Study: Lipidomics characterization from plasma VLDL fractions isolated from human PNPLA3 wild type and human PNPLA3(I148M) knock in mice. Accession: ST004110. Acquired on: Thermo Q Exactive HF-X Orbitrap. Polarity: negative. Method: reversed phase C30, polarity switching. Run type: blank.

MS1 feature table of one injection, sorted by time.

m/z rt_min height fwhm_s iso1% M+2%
1865.9391 1.17 6.3e4 7 - -
343.9955 1.19 7.0e4 95 - -
486.9522 1.19 6.9e4 25 - -
295.0647 1.19 5.9e4 5 - -
249.0021 1.20 1.7e5 6 - -
224.9952 1.20 1.0e5 25 - -
324.8691 1.20 8.8e4 18 - -
230.7663 1.20 7.3e4 12 - -
1365.9739 1.22 6.9e4 28 - -
245.9891 1.22 6.7e4 11 - -
436.9025 1.22 6.7e4 15 - -
295.1554 1.23 9.0e4 9 - -
258.1351 1.23 7.9e4 9 - -
213.0555 1.26 9.5e4 11 - -
234.7611 1.26 6.6e4 40 - -
322.9708 1.28 1.7e5 6 - -
230.9560 1.29 1.4e5 51 - -
324.9686 1.29 1.1e5 9 - -
201.1130 1.31 1.5e5 10 - -
355.0293 1.31 1.1e5 8 - -
373.9539 1.32 1.2e5 8 - -
253.1448 1.32 6.7e4 14 - -
329.0299 1.32 6.4e4 5 - -
448.0422 1.34 1.1e5 19 - -
249.2135 1.34 8.2e4 17 - -
326.8659 1.34 6.2e4 36 - -
249.0022 1.35 1.9e5 21 - -
248.9494 1.35 1.3e5 16 - -
309.1714 1.37 2.0e5 10 - -
335.8916 1.37 6.0e4 16 - -
236.1056 1.38 1.5e5 11 - -
333.0773 1.38 1.0e5 8 - -
346.8971 1.40 7.0e4 10 - -
221.1545 1.41 1.1e5 9 - -
523.1020 1.44 1.0e5 9 - -
445.8337 1.44 9.1e4 29 - -
320.8869 1.44 9.0e4 17 - -
325.0541 1.47 6.2e4 5 - -
317.0823 1.49 1.1e5 9 - -
282.0985 1.52 1.3e5 9 - -
1765.9477 1.53 1.6e5 4 - -
232.9320 1.55 7.7e4 24 - -
515.9602 1.55 7.6e4 9 - -
437.9438 1.56 6.6e4 9 - -
447.9731 1.58 2.0e5 8 28 45
458.0019 1.58 9.5e4 9 - -
403.0489 1.58 8.9e4 6 - -
310.9313 1.58 7.2e4 47 - -
208.0978 1.59 7.6e4 8 - -
229.0375 1.59 6.4e4 47 - -
429.0479 1.62 1.4e5 9 - -
525.9886 1.62 9.5e4 9 - -
552.9427 1.62 6.4e4 19 - -
256.8319 1.62 6.2e4 12 - -
299.9192 1.65 5.9e4 16 - -
249.2144 1.66 1.1e5 4 - -
289.0876 1.66 9.8e4 6 - -
248.9387 1.69 1.5e5 6 - -
224.9852 1.72 1.0e5 15 - -
298.1568 1.72 7.2e4 13 - -
248.8282 1.72 6.3e4 51 - -
207.9759 1.72 6.0e4 50 - -
249.0063 1.74 1.7e5 8 - -
248.7304 1.77 1.4e5 14 - -
436.9022 1.78 7.7e4 41 - -
248.9420 1.81 2.0e5 17 - -
249.2196 1.81 5.9e4 13 - -
249.0049 1.83 2.0e5 24 - -
435.8051 1.83 6.9e4 49 - -
483.9220 1.84 8.0e4 29 - -
265.1482 1.86 8.5e4 14 - -
365.8845 1.86 6.5e4 22 - -
326.8660 1.90 6.2e4 21 - -
249.2137 1.92 9.9e4 16 - -
394.8180 1.92 6.3e4 50 - -
208.0725 1.96 6.7e4 11 - -
229.0508 1.98 7.1e4 34 - -
224.9803 1.99 1.3e5 18 - -
306.1061 1.99 6.2e4 4 - -
250.1601 1.99 6.0e4 6 - -
532.0206 2.01 9.6e4 8 - -
458.7954 2.01 6.2e4 14 - -
521.9917 2.02 1.9e5 11 - -
249.1177 2.02 7.4e4 38 - -
582.9094 2.02 5.9e4 9 - -
248.8305 2.04 6.9e4 23 - -
513.9596 2.05 6.8e4 10 - -
503.0674 2.07 1.3e5 10 53 -
600.0083 2.07 7.6e4 10 - -
313.9145 2.07 6.0e4 8 - -
523.9895 2.08 8.6e4 12 - -
589.9791 2.10 8.9e4 8 42 -
477.0676 2.10 7.3e4 11 - -
522.9926 2.10 7.2e4 8 - -
511.9628 2.11 8.9e4 10 - -
343.9954 2.13 5.9e4 15 - -
283.1918 2.14 1.1e5 13 - -
392.9490 2.14 6.0e4 6 - -
262.9896 2.22 7.0e4 11 - -
249.2193 2.23 6.7e4 15 - -
